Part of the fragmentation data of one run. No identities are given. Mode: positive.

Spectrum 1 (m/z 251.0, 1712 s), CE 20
mz 197.0 rel 65
mz 224.0 rel 100
mz 242.0 rel 96
mz 251.0 rel 81

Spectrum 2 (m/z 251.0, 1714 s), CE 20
mz 197.0 rel 57
mz 224.0 rel 100
mz 242.0 rel 81
mz 251.0 rel 42

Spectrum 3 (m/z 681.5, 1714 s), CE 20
mz 607.4 rel 24
mz 663.5 rel 100
mz 664.5 rel 41

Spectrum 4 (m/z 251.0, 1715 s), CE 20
mz 224.0 rel 99
mz 242.0 rel 100
mz 251.0 rel 73

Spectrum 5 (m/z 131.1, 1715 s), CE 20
mz 73.1 rel 100
mz 86.1 rel 93

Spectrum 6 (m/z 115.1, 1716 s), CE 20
mz 114.1 rel 100

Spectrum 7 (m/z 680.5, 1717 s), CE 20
mz 663.5 rel 100
mz 664.5 rel 73

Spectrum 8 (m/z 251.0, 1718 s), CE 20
mz 197.0 rel 83
mz 224.0 rel 88
mz 242.0 rel 100
mz 251.0 rel 79

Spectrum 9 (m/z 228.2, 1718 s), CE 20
mz 67.1 rel 40
mz 81.1 rel 59
mz 83.1 rel 42
mz 95.1 rel 100
mz 109.1 rel 31

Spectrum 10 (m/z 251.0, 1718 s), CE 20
mz 197.0 rel 46
mz 224.0 rel 100
mz 242.0 rel 75
mz 251.0 rel 36

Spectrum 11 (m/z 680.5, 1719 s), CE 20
mz 663.5 rel 100
mz 664.5 rel 39

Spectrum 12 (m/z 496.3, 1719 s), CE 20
mz 496.4 rel 100

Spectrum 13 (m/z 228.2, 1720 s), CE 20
mz 67.1 rel 48
mz 95.1 rel 100
mz 109.1 rel 64

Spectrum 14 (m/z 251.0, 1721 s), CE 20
mz 197.0 rel 55
mz 224.0 rel 76
mz 242.0 rel 100
mz 251.0 rel 63

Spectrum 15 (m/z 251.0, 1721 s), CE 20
mz 197.0 rel 84
mz 224.0 rel 100
mz 242.0 rel 77
mz 251.0 rel 46

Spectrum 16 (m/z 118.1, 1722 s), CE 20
mz 72.1 rel 100

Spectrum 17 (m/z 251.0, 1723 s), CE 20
mz 197.0 rel 81
mz 224.0 rel 100
mz 242.0 rel 81

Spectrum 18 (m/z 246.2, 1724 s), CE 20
mz 246.2 rel 100

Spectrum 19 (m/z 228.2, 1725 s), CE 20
mz 67.1 rel 48
mz 69.1 rel 40
mz 81.1 rel 38
mz 83.1 rel 44
mz 95.1 rel 100
mz 109.1 rel 43

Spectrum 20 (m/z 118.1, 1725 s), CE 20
mz 72.1 rel 100

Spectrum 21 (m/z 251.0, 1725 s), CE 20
mz 197.0 rel 74
mz 224.0 rel 100
mz 242.0 rel 90
mz 251.0 rel 84

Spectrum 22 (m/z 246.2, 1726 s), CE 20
mz 246.2 rel 100

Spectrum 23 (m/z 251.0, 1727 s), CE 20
mz 224.0 rel 100
mz 242.0 rel 90
mz 251.0 rel 53

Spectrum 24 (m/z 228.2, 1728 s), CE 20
mz 67.1 rel 60
mz 81.1 rel 62
mz 83.1 rel 44
mz 95.1 rel 100
mz 109.1 rel 47

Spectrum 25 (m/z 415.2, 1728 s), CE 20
mz 119.1 rel 100

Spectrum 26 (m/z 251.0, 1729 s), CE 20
mz 197.0 rel 51
mz 224.0 rel 83
mz 242.0 rel 100
mz 251.0 rel 94

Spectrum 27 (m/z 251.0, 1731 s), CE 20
mz 224.0 rel 100
mz 242.0 rel 85
mz 251.0 rel 56

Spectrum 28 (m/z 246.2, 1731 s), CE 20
mz 246.2 rel 100

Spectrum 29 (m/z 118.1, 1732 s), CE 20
mz 72.1 rel 100

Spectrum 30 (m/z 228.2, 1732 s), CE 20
mz 67.1 rel 62
mz 95.1 rel 100
mz 109.1 rel 45

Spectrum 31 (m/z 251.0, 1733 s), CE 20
mz 197.0 rel 80
mz 224.0 rel 100
mz 242.0 rel 85
mz 251.0 rel 66

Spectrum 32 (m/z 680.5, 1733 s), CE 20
mz 607.4 rel 17
mz 663.5 rel 100
mz 664.5 rel 44

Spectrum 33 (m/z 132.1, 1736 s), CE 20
mz 73.1 rel 100
mz 86.1 rel 60

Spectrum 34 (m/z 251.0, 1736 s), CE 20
mz 197.0 rel 52
mz 224.0 rel 85
mz 242.0 rel 100
mz 251.0 rel 59

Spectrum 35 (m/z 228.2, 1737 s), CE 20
mz 67.1 rel 45
mz 81.1 rel 50
mz 95.1 rel 100
mz 109.1 rel 56

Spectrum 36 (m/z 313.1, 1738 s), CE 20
mz 91.1 rel 100
mz 311.2 rel 49

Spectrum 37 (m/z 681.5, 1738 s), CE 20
mz 607.4 rel 22
mz 663.5 rel 100
mz 664.5 rel 46

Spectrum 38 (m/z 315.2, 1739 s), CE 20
mz 91.1 rel 84
mz 315.2 rel 100

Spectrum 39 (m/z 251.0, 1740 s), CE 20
mz 197.0 rel 71
mz 224.0 rel 100
mz 242.0 rel 70
mz 251.0 rel 55

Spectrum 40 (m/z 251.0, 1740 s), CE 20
mz 224.0 rel 100
mz 242.0 rel 81

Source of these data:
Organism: Homo sapiens
MS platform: Bruker Impact II QqTOF
Preparation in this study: Serum extracted with methanol and methyl tert-butyl ether, polar phase reconstituted in acetonitrile/water; HILIC (SeQuant ZIC-pHILIC) LC-MS/MS on Bruker Impact II QqTOF, data-dependent acquisition, positive mode.
This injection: clinical group: compensated NAFLD-related cirrhosis; material: serum; method: HILIC; SeQuant ZIC-pHILIC Column; Bruker Impact II QqTOF; chromatography: HILIC; SeQuant ZIC-pHILIC Column
Project: Cirrhosis-related metabolomics study
Accession: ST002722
